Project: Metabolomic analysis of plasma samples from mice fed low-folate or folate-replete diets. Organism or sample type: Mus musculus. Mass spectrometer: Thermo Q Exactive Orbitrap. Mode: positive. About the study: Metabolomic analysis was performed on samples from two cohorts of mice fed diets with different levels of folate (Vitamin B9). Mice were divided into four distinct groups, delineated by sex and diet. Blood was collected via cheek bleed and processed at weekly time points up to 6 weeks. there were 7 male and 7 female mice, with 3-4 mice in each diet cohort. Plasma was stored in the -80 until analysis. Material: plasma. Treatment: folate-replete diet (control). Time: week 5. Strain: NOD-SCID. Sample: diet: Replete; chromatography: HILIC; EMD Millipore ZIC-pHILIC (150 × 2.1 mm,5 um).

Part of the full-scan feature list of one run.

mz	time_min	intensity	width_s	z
149.132	2.14	1.6e5	7	-
856.579	2.14	1.5e5	24	-
102.091	2.16	3.6e5	10	-
839.631	2.16	2.2e5	10	-
281.149	2.16	1.9e5	5	-
315.264	2.16	1.8e5	8	-
314.232	2.18	5.6e5	8	-
452.241	2.18	5.3e5	6	-
184.170	2.18	5.3e5	12	-
107.070	2.18	4.6e5	12	-
214.144	2.18	4.5e5	5	-
207.124	2.18	4.0e5	15	-
440.240	2.18	3.8e5	8	-
290.232	2.18	3.2e5	8	-
231.143	2.18	2.8e5	15	-
180.102	2.18	2.8e5	8	-
229.100	2.18	2.4e5	9	-
128.107	2.18	2.3e5	9	-
135.081	2.18	2.2e5	13	-
193.122	2.18	2.2e5	16	-
168.066	2.20	4.9e5	8	-
106.086	2.20	4.8e5	9	-
202.108	2.20	4.7e5	3	-
216.159	2.20	3.7e5	5	-
373.273	2.20	3.6e5	5	-
274.183	2.20	3.6e5	8	-
192.160	2.20	3.3e5	6	-
197.128	2.20	2.6e5	11	-
788.669	2.20	2.5e5	22	-
226.144	2.20	2.5e5	7	-
816.700	2.20	1.9e5	24	-
135.117	2.20	1.7e5	7	-
181.097	2.20	1.6e5	11	-
911.477	2.20	1.6e5	12	2
189.113	2.22	6.4e5	13	-
177.112	2.22	6.2e5	12	-
84.044	2.22	4.6e5	19	-
158.081	2.22	4.2e5	14	-
286.201	2.22	3.2e5	7	-
131.053	2.22	3.1e5	7	-
636.165	2.22	2.5e5	15	-
213.113	2.22	1.9e5	11	-
89.729	2.22	1.8e5	12	-
831.569	2.22	1.7e5	12	-
380.174	2.22	1.4e5	14	-
828.550	2.24	3.0e5	23	-
394.189	2.24	2.2e5	9	-
820.583	2.24	1.7e5	13	-
602.348	2.24	1.7e5	22	-
112.076	2.24	1.6e5	9	-
240.084	2.26	4.9e5	25	-
231.124	2.26	3.0e5	17	-
827.747	2.26	2.0e5	8	3
635.158	2.26	1.8e5	14	-
87.623	2.26	1.3e5	6	-
802.626	2.26	1.3e5	17	-
208.097	2.28	4.8e5	24	-
166.086	2.28	3.9e5	27	-
212.175	2.28	1.9e5	5	-
171.077	2.28	1.5e5	18	-
311.313	2.28	1.3e5	6	-
279.134	2.29	3.6e5	17	-
284.295	2.29	1.3e5	31	-
796.618	2.29	1.2e5	30	-
213.160	2.29	9.7e4	108	-
212.149	2.31	2.3e5	13	-
836.545	2.31	1.9e5	46	-
824.556	2.31	1.4e5	14	-
184.061	2.33	2.7e5	14	-
156.102	2.33	1.5e5	56	-
838.557	2.33	1.1e5	33	-
865.579	2.33	8.9e4	15	-
251.150	2.35	2.5e5	19	-
162.091	2.35	1.8e5	18	-
212.015	2.35	1.5e5	20	-
165.102	2.35	1.0e5	21	-
190.086	2.35	9.1e4	8	-
176.128	2.37	2.2e5	19	-
146.060	2.37	2.2e5	12	-
87.286	2.37	1.1e5	8	-
186.113	2.37	9.6e4	11	-
124.039	2.37	8.5e4	15	-
174.113	2.39	3.0e5	37	-
212.082	2.39	1.8e5	13	-
212.177	2.39	1.7e5	23	-
109.076	2.39	9.1e4	15	-
148.087	2.39	7.1e4	17	-
260.186	2.41	6.2e5	36	-
90.091	2.41	3.4e5	167	-
135.143	2.41	1.5e5	57	-
271.238	2.41	1.4e5	15	-
195.118	2.41	1.0e5	7	-
228.123	2.41	9.4e4	13	-
829.553	2.41	9.0e4	12	-
200.165	2.41	8.3e4	7	-
141.066	2.41	7.7e4	8	-
185.081	2.41	7.0e4	9	-
248.164	2.41	6.2e4	6	-
212.085	2.43	4.1e5	17	-
86.096	2.43	1.2e5	38	-
89.729	2.43	1.1e5	31	-
184.133	2.43	1.1e5	41	-
791.624	2.43	1.1e5	18	-
138.091	2.45	2.9e5	15	-
759.628	2.45	1.0e5	8	-
126.091	2.47	8.8e4	11	-
243.134	2.47	6.7e4	7	-
84.620	2.49	1.4e5	7	-
846.752	2.49	1.4e5	43	-
420.332	2.49	1.2e5	71	-
797.587	2.49	1.0e5	14	-
137.108	2.49	7.0e4	11	-
181.026	2.51	2.5e5	13	-
864.575	2.51	1.6e5	51	-
297.160	2.51	1.1e5	29	-
87.287	2.51	9.8e4	35	-
210.112	2.51	8.8e4	26	-
770.566	2.51	8.1e4	12	-
280.137	2.51	7.7e4	11	-
163.079	2.51	5.6e4	10	-
169.097	2.53	3.9e5	18	-
91.054	2.53	2.0e5	30	-
127.050	2.53	1.1e5	13	-
87.062	2.53	1.0e5	16	-
87.623	2.53	9.2e4	47	-
566.321	2.53	8.7e4	6	-
729.589	2.53	6.7e4	12	-
536.166	2.53	6.6e4	18	-
894.753	2.55	1.3e5	111	1
76.039	2.57	2.7e5	29	-
152.071	2.57	1.9e5	36	-
123.081	2.57	9.8e4	29	-
228.232	2.57	8.8e4	18	-
125.096	2.57	8.2e4	18	-
772.618	2.57	7.2e4	12	-
168.102	2.59	7.5e4	14	-
155.082	2.59	5.9e4	7	-
162.076	2.61	6.1e5	33	-
168.123	2.61	5.0e5	19	-
125.082	2.61	1.2e5	12	-
88.039	2.61	9.4e4	32	-
229.199	2.61	9.2e4	72	-
141.066	2.61	7.6e4	14	-
218.085	2.61	6.7e4	11	-
511.359	2.61	6.2e4	6	-
73.076	2.63	1.5e5	19	-
212.109	2.63	1.4e5	17	-
135.117	2.63	7.8e4	10	-
215.103	2.63	6.4e4	8	-
251.037	2.65	4.1e5	11	-
87.175	2.65	1.6e5	26	-
903.818	2.65	1.5e5	26	-
84.620	2.65	1.5e5	19	-
837.547	2.65	1.3e5	34	-
87.063	2.65	1.1e5	22	-
179.064	2.65	8.3e4	16	-
421.322	2.65	7.9e4	10	-
336.193	2.65	7.0e4	12	-
227.184	2.67	1.1e5	8	-
268.064	2.67	6.6e4	11	-
95.085	2.67	6.5e4	10	-
275.164	2.67	6.2e4	8	-
690.561	2.67	5.6e4	10	-
212.105	2.69	2.7e5	13	-
132.102	2.69	2.5e5	25	-
839.632	2.69	9.0e4	11	-
202.169	2.71	2.2e5	20	-
123.092	2.71	1.5e5	47	-
161.096	2.71	1.2e5	79	-
176.071	2.71	8.3e4	26	-
732.609	2.71	7.7e4	11	-
90.066	2.73	1.6e5	14	-
212.081	2.73	1.5e5	8	-
186.076	2.73	1.5e5	35	-
151.087	2.73	1.2e5	41	-
277.199	2.73	1.2e5	73	-
119.090	2.73	6.7e4	13	-
126.091	2.75	1.2e5	47	-
212.179	2.75	1.1e5	6	-
127.087	2.75	9.9e4	16	-
243.149	2.75	9.7e4	25	-
638.571	2.75	7.3e4	10	-
127.039	2.77	2.0e5	10	-
897.772	2.77	1.7e5	48	-
185.092	2.77	9.5e4	28	-
192.138	2.77	9.0e4	7	-
847.755	2.77	8.5e4	17	-
92.732	2.77	6.6e4	42	-
769.556	2.77	6.5e4	12	-
315.253	2.77	5.8e4	8	-
165.102	2.79	9.7e4	22	-
237.911	2.79	8.9e4	14	-
169.122	2.79	7.2e4	6	-
226.069	2.81	5.5e5	29	-
212.106	2.81	2.8e5	10	-
202.103	2.81	1.7e5	22	-
160.097	2.81	1.6e5	41	-
849.772	2.81	1.3e5	20	-
166.123	2.81	1.1e5	96	-
175.148	2.81	8.2e4	111	-
